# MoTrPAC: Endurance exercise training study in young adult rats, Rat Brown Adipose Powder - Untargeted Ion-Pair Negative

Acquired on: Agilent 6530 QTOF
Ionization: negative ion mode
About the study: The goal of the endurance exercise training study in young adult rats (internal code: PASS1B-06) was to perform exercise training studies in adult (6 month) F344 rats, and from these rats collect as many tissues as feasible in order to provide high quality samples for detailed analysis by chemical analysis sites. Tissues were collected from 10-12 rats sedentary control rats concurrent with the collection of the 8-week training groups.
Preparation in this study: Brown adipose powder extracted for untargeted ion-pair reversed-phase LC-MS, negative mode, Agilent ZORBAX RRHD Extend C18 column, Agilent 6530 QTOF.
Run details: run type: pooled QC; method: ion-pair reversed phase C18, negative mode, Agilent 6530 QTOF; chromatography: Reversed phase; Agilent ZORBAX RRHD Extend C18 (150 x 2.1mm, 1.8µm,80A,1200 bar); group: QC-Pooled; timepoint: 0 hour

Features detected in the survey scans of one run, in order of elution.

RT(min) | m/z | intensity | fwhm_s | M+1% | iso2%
6.72 | 591.072 | 2.2e3 | 9 | - | -
6.72 | 528.996 | 2.2e3 | 7 | - | -
6.72 | 310.924 | 2.1e3 | 7 | - | -
6.72 | 560.947 | 2.0e3 | 8 | - | -
6.73 | 268.977 | 8.2e3 | 7 | - | -
6.73 | 656.973 | 5.4e3 | 6 | - | -
6.73 | 288.942 | 3.9e3 | 6 | - | -
6.73 | 1038.946 | 3.8e3 | 6 | 28 | -
6.73 | 335.013 | 3.7e3 | 8 | - | -
6.73 | 408.965 | 3.1e3 | 6 | - | -
6.73 | 844.955 | 3.0e3 | 7 | - | -
6.73 | 768.960 | 2.8e3 | 7 | - | -
6.73 | 478.945 | 2.8e3 | 9 | - | -
6.73 | 866.937 | 2.7e3 | 6 | - | -
6.73 | 1134.969 | 2.7e3 | 5 | - | -
6.73 | 1110.989 | 2.7e3 | 6 | - | -
6.73 | 471.001 | 2.7e3 | 5 | - | -
6.73 | 226.926 | 2.6e3 | 7 | - | -
6.73 | 1013.022 | 2.6e3 | 5 | - | -
6.73 | 916.995 | 2.1e3 | 5 | - | -
6.73 | 938.971 | 2.0e3 | 7 | - | -
6.75 | 724.996 | 9.8e3 | 5 | - | -
6.75 | 897.007 | 9.4e3 | 5 | - | -
6.75 | 398.940 | 9.1e3 | 6 | - | -
6.75 | 918.991 | 8.8e3 | 5 | - | -
6.75 | 746.977 | 8.4e3 | 6 | 18 | -
6.75 | 570.954 | 8.4e3 | 5 | - | -
6.75 | 286.948 | 8.4e3 | 6 | - | -
6.75 | 328.996 | 7.8e3 | 6 | - | -
6.75 | 1112.986 | 7.7e3 | 5 | 27 | -
6.75 | 925.006 | 7.6e3 | 6 | - | -
6.75 | 634.992 | 7.3e3 | 5 | 15 | -
6.75 | 797.045 | 6.6e3 | 5 | 18 | -
6.75 | 991.040 | 5.8e3 | 5 | - | -
6.75 | 574.964 | 5.6e3 | 6 | - | -
6.75 | 819.026 | 5.5e3 | 5 | - | -
6.75 | 666.058 | 5.2e3 | 5 | - | -
6.75 | 742.968 | 5.0e3 | 4 | - | -
6.75 | 828.988 | 4.9e3 | 5 | - | -
6.75 | 1022.985 | 4.5e3 | 8 | - | -
6.75 | 752.994 | 4.3e3 | 7 | - | -
6.75 | 1016.968 | 4.2e3 | 6 | - | -
6.75 | 420.923 | 4.0e3 | 5 | - | -
6.75 | 1069.017 | 3.8e3 | 4 | - | -
6.75 | 1108.977 | 3.8e3 | 4 | - | -
6.75 | 1185.038 | 3.6e3 | 4 | - | -
6.75 | 592.936 | 3.5e3 | 5 | - | -
6.75 | 572.953 | 3.3e3 | 4 | - | -
6.75 | 764.950 | 3.2e3 | 5 | - | -
6.75 | 822.971 | 3.2e3 | 5 | - | -
6.75 | 650.958 | 3.0e3 | 6 | - | -
6.75 | 1179.020 | 3.0e3 | 4 | - | -
6.75 | 1130.959 | 2.9e3 | 5 | - | -
6.75 | 494.045 | 2.8e3 | 6 | - | -
6.75 | 1119.001 | 2.8e3 | 5 | - | -
6.75 | 470.902 | 2.8e3 | 4 | - | -
6.75 | 946.989 | 2.7e3 | 5 | - | -
6.75 | 468.901 | 2.6e3 | 4 | - | -
6.75 | 672.943 | 2.5e3 | 8 | - | -
6.75 | 1194.995 | 2.5e3 | 5 | - | -
6.75 | 1001.000 | 2.4e3 | 4 | - | -
6.75 | 570.282 | 2.4e3 | 5 | - | -
6.75 | 850.971 | 2.4e3 | 6 | - | -
6.75 | 994.987 | 2.1e3 | 8 | - | -
6.75 | 447.008 | 2.1e3 | 7 | - | -
6.75 | 1188.982 | 2.1e3 | 4 | - | -
6.75 | 1007.008 | 2.1e3 | 5 | - | -
6.75 | 985.021 | 2.1e3 | 5 | - | -
6.77 | 1075.036 | 4.7e3 | 4 | - | -
6.77 | 400.937 | 4.4e3 | 5 | - | -
6.77 | 940.974 | 4.3e3 | 6 | 31 | -
6.77 | 464.926 | 4.2e3 | 6 | - | -
6.77 | 250.973 | 3.4e3 | 5 | - | -
6.77 | 580.982 | 3.1e3 | 8 | - | -
6.77 | 308.929 | 2.5e3 | 5 | - | -
6.78 | 502.988 | 6.4e3 | 4 | - | -
6.78 | 524.972 | 4.8e3 | 5 | - | -
6.78 | 679.011 | 2.8e3 | 7 | - | -
6.78 | 178.884 | 2.6e3 | 12 | - | -
6.78 | 455.025 | 2.1e3 | 10 | - | -
6.80 | 491.032 | 9.7e3 | 7 | 16 | -
6.80 | 435.022 | 8.0e3 | 6 | - | -
6.80 | 373.023 | 7.4e3 | 8 | - | -
6.80 | 395.005 | 5.4e3 | 9 | - | -
6.80 | 506.998 | 4.7e3 | 7 | - | -
6.80 | 352.956 | 4.0e3 | 12 | - | -
6.80 | 611.044 | 3.6e3 | 5 | - | -
6.80 | 513.016 | 2.7e3 | 16 | - | -
6.80 | 787.149 | 2.0e3 | 8 | - | -
6.82 | 379.039 | 6.3e3 | 8 | - | -
6.82 | 434.349 | 3.7e3 | 5 | - | -
6.82 | 1024.042 | 3.5e3 | 5 | - | -
6.82 | 313.004 | 3.0e3 | 6 | - | -
6.82 | 319.017 | 2.8e3 | 8 | - | -
6.82 | 437.019 | 2.8e3 | 6 | - | -
6.83 | 543.078 | 8.9e3 | 6 | 24 | 11
6.83 | 457.004 | 5.1e3 | 7 | - | -
6.83 | 499.053 | 3.8e3 | 7 | - | -
6.83 | 561.051 | 3.6e3 | 5 | 41 | 49
6.83 | 549.093 | 2.7e3 | 5 | - | -
